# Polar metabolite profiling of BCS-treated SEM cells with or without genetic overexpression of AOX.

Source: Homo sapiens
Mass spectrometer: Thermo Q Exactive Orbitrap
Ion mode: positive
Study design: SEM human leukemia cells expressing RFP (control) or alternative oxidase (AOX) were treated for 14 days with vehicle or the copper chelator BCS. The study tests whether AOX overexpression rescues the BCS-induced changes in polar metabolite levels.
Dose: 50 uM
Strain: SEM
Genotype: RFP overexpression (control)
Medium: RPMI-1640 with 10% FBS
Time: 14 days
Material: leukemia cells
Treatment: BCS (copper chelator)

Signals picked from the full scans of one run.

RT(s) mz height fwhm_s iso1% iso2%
641 184.048 3.1e5 8 - -
641 369.052 2.0e5 11 - -
641 262.139 9.0e4 11 - -
641 164.128 8.5e4 44 - -
641 301.015 7.7e4 14 - -
641 347.057 6.7e4 24 - -
641 198.097 5.8e4 9 - -
641 329.060 5.5e4 17 - -
641 307.025 5.3e4 12 - -
641 263.041 4.2e4 11 - -
641 385.002 3.9e4 11 - -
641 265.111 3.7e4 29 - -
643 299.036 2.5e5 9 - -
643 347.070 1.8e5 18 - -
643 277.054 8.3e4 14 - -
643 304.160 7.3e4 11 - -
643 315.010 6.4e4 9 - -
643 398.991 5.1e4 9 - -
643 386.990 5.0e4 8 - -
643 294.081 4.9e4 23 - -
644 142.948 8.1e4 14 - -
644 273.071 4.5e4 9 - -
646 389.128 7.2e4 12 - -
646 155.081 5.0e4 27 - -
646 158.081 4.2e4 271 - -
649 322.112 7.3e4 12 - -
649 342.101 3.9e4 24 - -
650 447.065 4.9e5 11 16 -
650 324.057 2.4e5 11 - -
650 346.039 8.2e4 11 - -
650 469.047 5.9e4 9 - -
652 340.085 2.3e5 14 - -
652 112.050 5.3e4 12 - -
652 392.967 4.4e4 9 - -
652 213.048 4.2e4 6 - -
653 252.992 3.9e5 11 - -
653 181.008 2.5e5 12 - -
653 313.028 1.5e5 15 - -
653 268.966 7.4e4 12 - -
653 414.949 6.2e4 8 - -
